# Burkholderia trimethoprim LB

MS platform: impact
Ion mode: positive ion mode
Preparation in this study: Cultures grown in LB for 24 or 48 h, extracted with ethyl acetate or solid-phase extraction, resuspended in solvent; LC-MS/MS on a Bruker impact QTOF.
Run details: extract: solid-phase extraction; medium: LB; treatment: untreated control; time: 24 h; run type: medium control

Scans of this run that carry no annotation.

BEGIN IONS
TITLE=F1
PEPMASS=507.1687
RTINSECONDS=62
110.071 7
136.062 100
137.064 7
145.031 3
163.043 3
210.079 20
298.097 74
299.099 11
300.094 3
END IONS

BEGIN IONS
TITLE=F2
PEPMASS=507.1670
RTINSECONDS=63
110.071 5
136.062 100
137.064 6
145.032 3
163.043 3
210.080 18
298.097 67
299.100 9
300.095 3
END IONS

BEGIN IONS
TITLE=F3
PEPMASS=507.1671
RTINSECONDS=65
110.071 7
136.062 100
137.064 6
145.032 3
163.042 2
210.079 19
298.097 72
299.099 9
300.094 3
END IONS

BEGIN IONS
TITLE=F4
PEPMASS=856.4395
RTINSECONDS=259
155.082 13
186.124 18
284.124 100
285.127 13
369.214 29
397.208 57
398.212 11
496.277 13
643.330 15
856.440 97
END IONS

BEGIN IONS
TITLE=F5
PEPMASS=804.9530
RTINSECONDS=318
127.087 4
155.082 14
229.155 100
230.159 11
302.151 8
308.197 4
376.224 6
530.297 84
531.301 26
532.305 5
END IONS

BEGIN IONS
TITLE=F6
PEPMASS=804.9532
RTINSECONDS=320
70.065 4
127.087 4
155.082 15
229.155 100
230.159 11
302.151 10
376.224 7
530.298 87
531.302 26
532.303 4
END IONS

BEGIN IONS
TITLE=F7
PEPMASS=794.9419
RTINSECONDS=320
127.087 4
155.082 13
229.155 100
230.158 11
274.156 3
302.151 10
376.224 7
530.298 60
531.301 19
532.302 3
END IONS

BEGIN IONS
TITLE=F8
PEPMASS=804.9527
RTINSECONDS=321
155.082 15
229.156 100
230.159 13
302.151 10
308.199 5
376.225 7
530.299 88
531.302 30
532.307 5
638.350 4
END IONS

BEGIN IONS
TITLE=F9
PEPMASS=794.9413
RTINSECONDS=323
70.065 4
127.087 4
155.082 12
229.156 100
230.159 13
302.151 9
376.225 7
530.299 68
531.302 19
532.306 4
END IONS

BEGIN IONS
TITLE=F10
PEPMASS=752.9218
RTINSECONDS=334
70.065 15
215.140 53
217.134 17
227.104 24
245.129 16
340.162 15
344.182 100
653.362 33
751.375 43
752.921 31
END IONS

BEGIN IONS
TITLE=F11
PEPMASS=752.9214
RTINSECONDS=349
70.065 12
215.139 100
216.143 11
226.119 19
316.187 15
340.162 36
453.246 24
653.361 63
654.363 20
752.920 45
END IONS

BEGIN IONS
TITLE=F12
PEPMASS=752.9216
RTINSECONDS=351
70.065 11
215.139 100
216.143 11
226.119 16
316.187 14
340.162 35
453.246 23
653.361 68
654.364 23
752.920 51
END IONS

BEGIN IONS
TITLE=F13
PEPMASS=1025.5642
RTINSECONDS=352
245.114 9
342.181 14
455.265 21
555.330 7
583.324 55
584.327 18
781.461 13
827.430 51
828.433 22
1025.567 100
END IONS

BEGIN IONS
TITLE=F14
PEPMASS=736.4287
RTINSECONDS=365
70.065 6
116.071 5
200.141 4
213.124 100
214.127 11
230.115 5
245.127 2
261.124 2
312.192 3
736.429 11
END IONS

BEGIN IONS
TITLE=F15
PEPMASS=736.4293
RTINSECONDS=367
70.065 5
72.081 2
116.071 4
200.140 4
213.124 100
214.127 12
215.137 2
229.155 2
312.194 3
736.429 10
END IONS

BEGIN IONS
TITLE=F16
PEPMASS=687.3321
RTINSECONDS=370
70.065 26
212.104 17
217.083 20
229.155 100
230.159 12
244.130 11
288.120 11
440.251 29
534.220 10
687.333 44
END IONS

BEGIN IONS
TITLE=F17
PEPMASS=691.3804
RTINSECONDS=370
70.065 17
147.077 21
185.092 7
217.134 9
226.156 12
229.155 19
233.096 9
244.129 100
245.131 16
691.380 65
END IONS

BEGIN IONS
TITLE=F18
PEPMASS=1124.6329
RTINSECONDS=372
342.181 10
344.182 10
455.265 11
472.240 7
583.323 32
584.326 11
781.458 16
926.496 36
927.498 19
1124.631 100
END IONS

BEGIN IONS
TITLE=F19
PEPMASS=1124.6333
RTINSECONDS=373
342.181 9
344.181 11
455.265 12
583.323 34
584.326 11
781.460 15
782.461 7
926.496 38
927.498 19
1124.631 100
END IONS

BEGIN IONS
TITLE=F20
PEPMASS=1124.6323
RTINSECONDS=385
342.182 12
344.183 14
455.266 16
583.325 52
584.328 17
781.461 21
782.464 10
926.497 42
927.500 21
1124.634 100
END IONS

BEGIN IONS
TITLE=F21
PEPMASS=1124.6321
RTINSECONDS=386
342.182 12
344.182 14
455.266 16
583.324 58
584.327 19
781.461 27
782.464 13
926.498 51
927.501 26
1124.634 100
END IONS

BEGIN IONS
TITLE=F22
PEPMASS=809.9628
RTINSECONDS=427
70.065 9
200.140 4
215.140 8
217.134 5
229.155 19
263.139 19
360.192 100
361.196 21
383.229 12
809.962 26
END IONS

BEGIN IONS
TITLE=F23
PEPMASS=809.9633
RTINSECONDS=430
70.065 4
200.140 3
215.140 4
229.155 10
263.140 18
360.193 100
361.196 23
383.230 7
459.261 5
809.961 23
END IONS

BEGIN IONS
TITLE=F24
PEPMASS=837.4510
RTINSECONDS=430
119.082 7
197.129 7
227.103 8
229.155 6
230.114 42
231.117 5
296.197 8
331.162 16
344.183 23
837.450 100
END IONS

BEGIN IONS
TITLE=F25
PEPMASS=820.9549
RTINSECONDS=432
200.140 23
229.155 13
230.114 14
263.141 17
344.183 10
360.193 57
361.195 11
707.390 24
707.892 21
820.953 100
END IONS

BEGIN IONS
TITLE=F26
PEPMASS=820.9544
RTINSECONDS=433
200.140 20
228.135 9
229.156 10
263.139 13
360.193 53
361.197 11
707.391 22
707.892 17
708.394 9
820.955 100
END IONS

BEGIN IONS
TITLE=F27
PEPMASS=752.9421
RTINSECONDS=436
70.065 12
183.150 6
211.145 5
217.134 6
229.155 17
263.140 24
360.192 100
361.196 19
751.396 5
752.942 22
END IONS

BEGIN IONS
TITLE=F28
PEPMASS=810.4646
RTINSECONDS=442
70.065 4
200.140 4
263.139 21
360.192 100
361.196 21
362.197 3
807.440 6
807.945 5
808.447 4
810.463 20
END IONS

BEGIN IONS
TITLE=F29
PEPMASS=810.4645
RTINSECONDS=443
70.065 5
200.139 4
229.155 5
263.140 21
360.192 100
361.196 22
807.441 8
807.944 9
808.445 5
810.462 22
END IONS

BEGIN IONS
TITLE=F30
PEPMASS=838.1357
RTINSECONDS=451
70.065 11
245.114 100
246.118 13
340.163 6
342.183 7
453.247 6
583.325 10
653.362 10
827.430 6
838.133 57
END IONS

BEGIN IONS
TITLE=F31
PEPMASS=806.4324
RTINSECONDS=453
70.065 14
183.149 6
213.088 5
230.114 100
231.117 11
337.223 5
365.219 5
594.326 7
611.356 7
806.430 39
END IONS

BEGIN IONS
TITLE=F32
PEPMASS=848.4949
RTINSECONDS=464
70.065 10
229.155 60
245.114 23
749.427 12
749.928 10
845.463 14
845.797 13
846.126 9
846.463 10
848.494 100
END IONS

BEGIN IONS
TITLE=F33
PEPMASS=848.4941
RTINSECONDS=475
70.065 10
245.114 98
246.116 10
342.183 8
583.325 7
845.450 17
845.948 21
846.450 14
846.947 7
848.495 100
END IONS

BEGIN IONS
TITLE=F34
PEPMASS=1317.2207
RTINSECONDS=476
344.182 9
653.361 6
675.344 3
926.496 3
1216.666 2
1217.160 3
1305.723 2
1306.228 3
1306.732 3
1317.220 100
END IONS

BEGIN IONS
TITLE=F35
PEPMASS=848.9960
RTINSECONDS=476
70.065 9
229.154 7
245.114 99
246.117 11
344.182 7
583.323 8
845.949 13
846.451 15
846.955 9
848.993 100
END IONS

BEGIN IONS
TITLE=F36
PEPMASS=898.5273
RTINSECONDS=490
70.065 5
199.108 7
227.103 24
229.155 6
244.129 8
245.114 13
344.182 71
345.185 11
869.561 8
898.530 100
END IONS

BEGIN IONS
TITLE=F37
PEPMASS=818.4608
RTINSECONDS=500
70.065 25
199.108 18
211.144 13
227.103 47
229.155 21
344.183 100
345.186 15
710.424 26
711.425 14
818.460 82
END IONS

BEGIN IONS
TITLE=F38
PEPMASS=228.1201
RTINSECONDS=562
121.076 32
140.038 18
208.108 26
217.114 100
END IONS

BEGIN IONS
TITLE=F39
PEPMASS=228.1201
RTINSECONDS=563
121.076 15
158.049 17
208.108 40
217.114 100
END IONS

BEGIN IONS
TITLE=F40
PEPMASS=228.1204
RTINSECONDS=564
140.038 11
208.108 41
217.114 100
226.119 13
END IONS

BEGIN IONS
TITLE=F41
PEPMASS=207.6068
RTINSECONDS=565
140.038 29
158.049 27
176.059 15
207.607 100
END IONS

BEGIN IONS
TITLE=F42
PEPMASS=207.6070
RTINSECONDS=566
140.039 29
153.129 12
158.048 28
207.607 100
END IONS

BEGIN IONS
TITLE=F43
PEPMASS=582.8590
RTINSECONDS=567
376.259 5
395.233 100
395.734 55
396.235 13
404.238 56
404.739 33
405.240 7
582.858 77
END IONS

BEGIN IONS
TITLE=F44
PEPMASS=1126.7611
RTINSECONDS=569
376.259 100
377.262 23
378.266 2
394.271 2
751.510 22
752.513 10
753.515 2
END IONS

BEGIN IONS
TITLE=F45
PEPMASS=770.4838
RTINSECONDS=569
376.260 5
393.286 3
395.233 5
395.734 2
398.241 100
399.244 17
404.239 3
582.857 3
583.359 2
END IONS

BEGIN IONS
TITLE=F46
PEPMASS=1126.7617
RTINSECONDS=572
376.259 100
377.263 21
378.266 2
394.270 2
751.509 27
752.513 11
753.515 3
END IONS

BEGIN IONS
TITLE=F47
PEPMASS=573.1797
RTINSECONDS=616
91.055 19
98.984 5
119.086 100
120.090 8
311.259 27
312.262 7
377.054 11
455.104 6
495.133 10
573.180 43
END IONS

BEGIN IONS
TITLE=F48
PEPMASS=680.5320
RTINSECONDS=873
231.143 9
350.258 51
350.760 21
351.262 6
353.266 100
354.270 19
515.395 28
515.897 19
516.398 6
END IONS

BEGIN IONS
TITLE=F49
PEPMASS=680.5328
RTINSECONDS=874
231.143 9
350.258 49
350.760 20
351.262 5
353.266 100
354.270 20
387.242 2
515.396 26
515.898 16
516.399 6
END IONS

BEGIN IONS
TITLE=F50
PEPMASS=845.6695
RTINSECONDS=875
350.258 100
350.760 41
351.261 11
359.263 2
515.396 45
515.897 27
516.399 9
516.901 3
680.533 3
681.034 3
END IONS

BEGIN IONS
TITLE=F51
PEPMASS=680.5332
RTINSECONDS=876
231.143 8
350.258 46
350.760 18
351.261 5
353.266 100
354.270 19
515.396 21
515.898 14
516.399 5
END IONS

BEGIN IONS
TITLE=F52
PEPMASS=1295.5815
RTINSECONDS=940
659.287 100
660.291 36
661.293 8
977.434 15
977.938 16
978.436 9
978.939 4
1293.081 4
1293.578 4
1295.584 64
END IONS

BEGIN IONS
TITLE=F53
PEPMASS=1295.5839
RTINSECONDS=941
659.286 100
659.788 3
660.290 35
661.294 7
977.435 19
977.935 21
978.435 10
978.940 5
1295.582 70
END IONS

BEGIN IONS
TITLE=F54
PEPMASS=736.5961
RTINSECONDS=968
245.159 4
378.290 37
378.791 16
379.293 5
381.298 100
382.302 21
557.442 24
557.944 15
558.446 6
END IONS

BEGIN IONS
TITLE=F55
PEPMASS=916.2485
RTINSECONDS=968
378.290 100
378.792 48
379.294 13
557.442 62
557.944 45
558.445 17
558.947 5
736.599 4
737.098 6
737.598 4
END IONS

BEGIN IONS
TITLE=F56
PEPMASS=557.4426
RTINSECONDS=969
112.028 24
131.001 14
223.049 21
245.159 74
323.226 18
341.238 18
378.290 96
378.791 54
415.272 21
557.443 100
END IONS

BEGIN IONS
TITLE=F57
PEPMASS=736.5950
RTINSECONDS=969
245.159 3
378.290 31
378.791 15
379.292 4
381.298 100
382.301 21
557.443 19
557.945 12
558.446 4
END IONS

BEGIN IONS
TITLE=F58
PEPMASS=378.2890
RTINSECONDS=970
95.086 5
112.028 21
131.002 37
149.012 11
223.049 9
245.158 5
323.226 18
341.238 18
359.249 9
378.289 100
END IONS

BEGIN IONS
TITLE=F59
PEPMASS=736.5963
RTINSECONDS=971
245.159 3
378.290 30
378.792 14
379.293 3
381.298 100
382.301 19
557.443 16
557.945 9
558.445 4
END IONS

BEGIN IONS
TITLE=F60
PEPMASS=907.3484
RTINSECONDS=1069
907.348 100
END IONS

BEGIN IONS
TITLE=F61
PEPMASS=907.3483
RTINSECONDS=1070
119.087 1
907.348 100
END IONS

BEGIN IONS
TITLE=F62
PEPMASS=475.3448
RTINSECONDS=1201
136.954 15
150.970 26
166.964 18
193.017 100
194.018 15
209.012 22
211.027 20
249.080 34
267.090 27
475.345 81
END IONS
